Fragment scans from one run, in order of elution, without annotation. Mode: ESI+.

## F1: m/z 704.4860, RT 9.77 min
99.082[38];115.078[23];157.124[85];158.967[28];206.147[22];215.172[30];226.958[136];371.252[36];681.481[26];704.486[999]

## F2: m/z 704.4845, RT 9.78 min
87.046[23];90.979[24];99.083[35];157.126[84];158.968[42];215.170[22];226.957[142];362.936[25];681.478[38];704.484[999]

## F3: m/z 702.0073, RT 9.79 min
157.126[781];158.131[161];158.968[215];215.168[212];226.956[854];681.472[214];681.987[262];698.471[533];698.968[999];699.471[605]

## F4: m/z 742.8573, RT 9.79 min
87.046[999];99.083[199];145.089[209];200.124[210];203.131[280];216.926[179];258.172[197];417.250[156];475.297[165];591.378[178]

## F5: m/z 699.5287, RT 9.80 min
87.045[265];90.980[247];99.081[245];157.127[927];158.969[198];177.125[281];215.171[452];226.957[999];371.246[313];429.286[223]

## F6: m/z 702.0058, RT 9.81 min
90.978[169];99.083[179];157.128[561];158.968[303];215.168[148];226.958[666];681.490[232];698.463[590];698.968[999];699.476[662]

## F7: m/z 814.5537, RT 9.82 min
87.046[168];145.090[26];175.140[17];200.127[25];203.133[60];261.176[28];417.254[24];812.079[26];812.576[21];814.554[999]

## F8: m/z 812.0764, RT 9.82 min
87.046[999];117.094[159];145.088[205];175.137[152];200.126[221];203.134[504];233.180[106];261.176[187];792.049[142];812.078[156]

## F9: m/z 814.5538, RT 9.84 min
81.033[19];87.046[210];145.090[20];200.127[37];203.133[84];417.255[22];791.552[18];812.077[18];812.576[19];814.554[999]

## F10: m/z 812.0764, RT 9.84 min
87.046[999];88.050[111];117.094[103];145.088[129];200.128[125];203.133[389];261.174[177];417.256[84];791.550[105];812.076[93]

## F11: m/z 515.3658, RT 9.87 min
90.977[140];158.969[105];184.894[98];226.955[65];469.318[46];513.423[56];515.368[999]

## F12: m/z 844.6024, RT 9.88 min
117.095[78];157.112[42];175.138[65];505.341[52];679.472[44];814.551[101];815.054[103];840.919[51];841.252[51];844.601[999]

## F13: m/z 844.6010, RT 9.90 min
117.093[53];157.108[47];175.137[44];186.129[42];447.301[68];621.428[51];814.555[46];815.055[56];841.591[56];844.599[999]

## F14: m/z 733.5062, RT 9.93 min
87.046[23];99.083[45];157.127[128];158.968[43];206.143[28];215.169[42];226.956[94];353.237[21];730.546[23];733.506[999]

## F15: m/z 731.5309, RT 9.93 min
87.046[245];99.082[234];157.126[999];158.968[310];226.956[620];710.513[433];727.991[903];728.492[958];728.992[553];729.495[247]

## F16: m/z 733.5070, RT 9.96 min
87.047[39];90.980[22];115.076[26];157.127[125];158.970[35];206.146[22];226.956[100];353.242[18];710.510[18];733.506[999]

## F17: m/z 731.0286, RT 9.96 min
87.045[184];99.079[170];157.126[619];226.957[427];710.503[154];711.002[171];727.493[999];727.989[897];728.490[355];728.996[204]

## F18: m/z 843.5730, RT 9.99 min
87.046[166];145.089[30];200.126[48];203.132[65];229.147[25];417.258[22];840.913[22];841.095[34];841.595[47];843.574[999]

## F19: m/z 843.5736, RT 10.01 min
87.046[188];200.127[47];203.133[94];229.147[27];261.174[36];319.217[33];475.296[22];841.097[38];841.593[43];843.573[999]

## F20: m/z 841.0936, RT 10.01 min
87.046[999];117.094[257];145.088[166];175.137[123];200.126[198];203.134[542];226.955[226];233.178[143];261.177[169];841.092[143]

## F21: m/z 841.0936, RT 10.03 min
87.046[999];117.091[175];200.125[265];203.132[345];226.956[202];233.183[113];261.176[184];417.256[143];707.472[110];841.102[160]

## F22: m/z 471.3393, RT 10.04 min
90.979[49];133.027[106];184.892[51];471.339[999]

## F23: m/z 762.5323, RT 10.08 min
90.980[39];99.084[59];157.127[186];158.968[47];215.172[36];216.931[98];226.959[184];353.239[41];739.525[33];762.525[999]

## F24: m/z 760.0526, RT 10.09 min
99.082[365];157.129[371];215.172[175];216.929[196];226.957[555];352.907[169];756.509[699];757.012[999];757.508[481];758.021[179]

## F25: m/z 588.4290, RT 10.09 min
80.950[368];90.979[509];158.968[304];216.927[999];226.959[698];447.299[250];505.342[442]

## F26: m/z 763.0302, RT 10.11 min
87.045[49];99.083[38];115.078[43];157.126[176];158.966[62];216.929[56];226.957[167];352.906[69];761.521[49];763.032[999]

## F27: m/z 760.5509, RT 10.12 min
157.128[685];177.124[221];206.148[174];216.927[343];226.958[745];352.902[192];756.507[175];757.009[999];757.510[771];758.015[200]

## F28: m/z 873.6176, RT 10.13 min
87.047[166];117.094[36];175.135[32];200.125[47];203.134[106];226.957[66];447.306[37];505.345[43];870.622[31];873.609[999]

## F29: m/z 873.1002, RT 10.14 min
81.033[28];87.046[171];200.125[47];203.134[85];226.957[42];229.147[32];505.346[31];870.119[34];870.630[29];873.099[999]

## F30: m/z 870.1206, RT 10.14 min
87.046[999];117.093[202];175.140[169];200.124[141];203.133[397];226.956[280];229.147[187];261.176[251];319.216[159];870.121[214]

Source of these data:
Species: Mus musculus
Instrument: maXis
Preparation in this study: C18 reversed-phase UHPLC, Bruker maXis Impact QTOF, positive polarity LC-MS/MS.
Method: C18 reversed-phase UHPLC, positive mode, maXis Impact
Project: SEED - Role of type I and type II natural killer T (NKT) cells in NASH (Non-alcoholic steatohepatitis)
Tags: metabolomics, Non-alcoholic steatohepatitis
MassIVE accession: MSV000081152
